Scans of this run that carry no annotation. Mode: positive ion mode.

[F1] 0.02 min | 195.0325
<Mz>64.937 71.087 83.050 88.870 107.086 153.054 195.030</Mz>
<int>47 59 64 46 60 52 100</int>

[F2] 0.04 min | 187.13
<Mz>83.086 88.022 187.126</Mz>
<int>24 100 21</int>

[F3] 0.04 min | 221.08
<Mz>57.071 73.048 91.058 221.084</Mz>
<int>3 55 100 8</int>

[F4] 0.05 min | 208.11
<Mz>107.050 108.053 134.068 146.104 147.044 148.047 151.039 152.042 161.096 162.100 183.068 190.095</Mz>
<int>4 14 4 3 4 21 13 37 12 100 3 39</int>

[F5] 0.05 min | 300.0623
<Mz>127.936 269.997 286.029 300.062</Mz>
<int>8 19 100 45</int>

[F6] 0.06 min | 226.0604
<Mz>57.036 66.670 66.758 66.761</Mz>
<int>57 53 100 57</int>

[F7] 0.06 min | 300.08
<Mz>70.011 189.115 198.785 206.252 220.237 284.053 286.029</Mz>
<int>7 8 7 6 7 8 100</int>

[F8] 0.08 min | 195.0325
<Mz>66.980 66.989 78.052 195.030</Mz>
<int>64 74 54 100</int>

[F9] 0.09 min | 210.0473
<Mz>84.040 135.003 139.180 172.988 193.980 208.033</Mz>
<int>73 77 78 73 100 85</int>

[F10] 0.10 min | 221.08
<Mz>73.048 91.058 221.084</Mz>
<int>64 100 12</int>

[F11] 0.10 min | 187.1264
<Mz>52.032 57.934 59.991 67.003 83.086 88.022 131.086 142.069 159.080 187.127</Mz>
<int>2 2 3 4 22 100 2 2 3 22</int>

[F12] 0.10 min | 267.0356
<Mz>73.047 91.058 229.002 238.233 252.983 265.021</Mz>
<int>89 100 30 12 26 16</int>

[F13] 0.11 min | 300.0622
<Mz>60.909 66.070 269.997 284.051 286.029 300.062</Mz>
<int>7 6 10 26 100 44</int>

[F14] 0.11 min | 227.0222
<Mz>57.071 69.071 71.086 83.086 85.102 97.102 161.830</Mz>
<int>84 49 100 75 82 43 40</int>

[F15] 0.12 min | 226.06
<Mz>119.130 120.056 151.132</Mz>
<int>63 100 61</int>

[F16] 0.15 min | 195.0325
<Mz>57.071 62.062 70.066 89.060 120.916 153.054 163.039 172.124 195.030</Mz>
<int>31 24 29 44 22 59 24 24 100</int>

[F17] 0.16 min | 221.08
<Mz>73.048 75.027 91.058</Mz>
<int>60 4 100</int>

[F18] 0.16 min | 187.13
<Mz>57.071 83.086 88.022 131.086 142.069 181.099 187.127</Mz>
<int>3 21 100 5 3 2 26</int>

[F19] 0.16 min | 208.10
<Mz>80.889 81.921 108.053 148.048 151.039 152.042 162.100 190.095</Mz>
<int>3 3 4 20 17 39 100 30</int>

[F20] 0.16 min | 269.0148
<Mz>54.943 82.036 91.058 113.049 267.000</Mz>
<int>82 67 85 74 100</int>

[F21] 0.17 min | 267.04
<Mz>73.048 91.058 188.855 211.051 229.003 252.982 265.021</Mz>
<int>25 100 15 11 17 15 18</int>

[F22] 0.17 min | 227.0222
<Mz>50.968 57.071 69.071 71.086 83.086 85.102 87.044 90.119 97.102 225.043</Mz>
<int>40 78 92 100 56 54 49 41 50 47</int>

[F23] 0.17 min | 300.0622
<Mz>92.062 269.998 285.029 286.029 300.063</Mz>
<int>8 11 8 100 39</int>

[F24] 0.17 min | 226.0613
<Mz>57.055 152.867 185.053</Mz>
<int>100 93 95</int>

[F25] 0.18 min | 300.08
<Mz>61.029 72.974 193.119 268.020 284.050 286.027</Mz>
<int>7 7 9 11 9 100</int>

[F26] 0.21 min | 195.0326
<Mz>52.976 66.053 70.066 192.981 195.030</Mz>
<int>43 54 67 55 100</int>

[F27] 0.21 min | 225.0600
<Mz>57.011 73.048 91.058 93.055 207.033 209.031 211.010</Mz>
<int>20 73 73 21 37 100 68</int>

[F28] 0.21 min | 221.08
<Mz>73.048 91.058 206.163</Mz>
<int>53 100 2</int>

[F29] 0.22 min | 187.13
<Mz>83.086 88.022 113.024 130.012 187.126</Mz>
<int>28 100 2 3 19</int>

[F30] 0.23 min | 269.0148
<Mz>180.128 246.019 264.786 266.999</Mz>
<int>61 64 66 100</int>

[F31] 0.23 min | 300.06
<Mz>67.006 68.947 73.048 245.077 269.996 285.028 286.028 300.062</Mz>
<int>7 8 8 7 8 9 100 48</int>

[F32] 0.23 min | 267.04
<Mz>73.047 75.955 91.058 206.072 229.002 252.985 265.020</Mz>
<int>81 10 100 10 24 18 24</int>

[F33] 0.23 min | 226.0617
<Mz>107.049 120.056 132.950 210.032</Mz>
<int>100 85 87 86</int>

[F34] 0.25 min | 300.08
<Mz>91.058 99.102 112.975 269.998 284.052 285.027 286.028</Mz>
<int>8 7 9 8 12 9 100</int>

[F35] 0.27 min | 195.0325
<Mz>71.086 84.989 93.070 101.123 107.086 195.030</Mz>
<int>83 68 84 67 100 66</int>

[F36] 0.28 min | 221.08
<Mz>73.048 75.027 91.058 221.083</Mz>
<int>57 2 100 12</int>

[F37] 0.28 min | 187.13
<Mz>55.055 69.070 83.086 88.022 114.964 142.068 187.126</Mz>
<int>4 3 23 100 2 4 19</int>

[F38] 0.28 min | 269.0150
<Mz>62.086 76.982 125.163 173.930 266.998</Mz>
<int>56 66 52 67 100</int>

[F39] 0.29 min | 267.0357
<Mz>73.048 91.058 229.002</Mz>
<int>47 100 33</int>

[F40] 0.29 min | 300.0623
<Mz>218.101 269.996 285.028 286.028 300.063</Mz>
<int>9 17 11 100 54</int>

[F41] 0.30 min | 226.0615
<Mz>62.271 93.055 120.056 140.398 145.298</Mz>
<int>80 90 98 100 98</int>

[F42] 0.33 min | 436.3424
<Mz>57.071 71.086 149.023 167.034</Mz>
<int>10 12 100 6</int>

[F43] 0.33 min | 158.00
<Mz>78.998 97.008 102.092 106.992 111.969 125.003</Mz>
<int>8 29 3 47 3 100</int>

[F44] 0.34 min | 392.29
<Mz>57.071 58.074 70.066 71.086 72.090 113.060 149.023 150.027 167.034</Mz>
<int>12 3 3 16 3 2 100 50 3</int>

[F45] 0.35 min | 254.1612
<Mz>167.118 194.129 195.113 237.134 254.161</Mz>
<int>5 14 100 4 33</int>

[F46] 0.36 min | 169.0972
<Mz>70.066 72.045 96.081 98.060 113.108 125.107 141.102 151.086 152.070 169.097</Mz>
<int>59 4 2 21 1 1 8 1 1 100</int>

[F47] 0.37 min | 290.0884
<Mz>70.066 86.097 139.039 152.057 181.097 272.077 290.088</Mz>
<int>2 3 3 100 4 26 60</int>

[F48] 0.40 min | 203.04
<Mz>111.027 113.006 139.021 167.016 168.024 170.003 185.027 203.037</Mz>
<int>5 4 5 20 3 5 100 2</int>

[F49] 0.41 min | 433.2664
<Mz>70.066 72.081 84.081 86.097 118.086 153.102 154.086 171.113 172.097 197.128 245.150 246.133 262.176 263.160</Mz>
<int>4 4 4 23 5 8 100 88 54 2 7 5 13 8</int>

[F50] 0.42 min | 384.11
<Mz>70.066 136.062 162.077 188.056 192.051 206.067 234.062 252.072</Mz>
<int>2 11 11 7 6 9 14 100</int>

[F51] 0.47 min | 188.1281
<Mz>60.045 67.055 70.066 83.086 84.081 86.097 93.070 110.097 111.081 128.107 129.091 146.117 167.055 170.117</Mz>
<int>22 3 4 4 2 3 13 8 100 9 10 4 4 2</int>

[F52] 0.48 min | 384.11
<Mz>70.066 136.062 162.077 188.056 192.051 206.067 234.062 252.072</Mz>
<int>2 11 11 6 6 9 17 100</int>

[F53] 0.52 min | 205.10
<Mz>118.065 132.081 144.081 146.060 159.092 170.060 188.070</Mz>
<int>6 5 16 100 10 5 79</int>

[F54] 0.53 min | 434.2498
<Mz>84.081 86.097 129.102 130.086 147.113 154.086 172.097 207.112 246.133 263.160</Mz>
<int>2 3 3 2 3 49 100 2 6 17</int>

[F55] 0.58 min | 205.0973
<Mz>118.065 132.081 144.081 146.060 159.092 170.060 188.071</Mz>
<int>5 5 15 100 9 4 76</int>

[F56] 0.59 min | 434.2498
<Mz>86.097 147.113 154.086 172.097 246.134 263.160</Mz>
<int>2 2 48 100 6 17</int>

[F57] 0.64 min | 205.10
<Mz>118.065 132.081 144.081 146.060 159.092 170.060 188.071</Mz>
<int>6 4 16 100 9 5 79</int>

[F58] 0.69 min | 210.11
<Mz>109.065 136.076 139.039 152.070 163.075 164.070 167.107 168.102 192.065 192.101 210.112</Mz>
<int>2 7 3 12 3 4 2 2 100 19 13</int>

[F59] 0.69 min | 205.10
<Mz>118.065 121.028 132.081 144.081 146.060 159.092 170.060 187.075 188.070</Mz>
<int>6 2 4 15 100 9 6 4 78</int>

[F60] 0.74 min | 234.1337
<Mz>71.086 72.045 81.071 83.086 86.061 90.055 98.024 99.081 109.065 116.034 138.091 156.102 198.112 216.123</Mz>
<int>4 12 9 5 4 100 12 11 22 10 23 6 26 15</int>

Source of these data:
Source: Penicillium sp.
MS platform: Q-Exactive Plus
Preparation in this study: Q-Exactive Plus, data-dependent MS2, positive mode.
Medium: potato dextrose broth, SPE-depleted
Method: Q-Exactive Plus, ddMS2, positive mode
Study: Penicillium sp SPE DepletedMedia
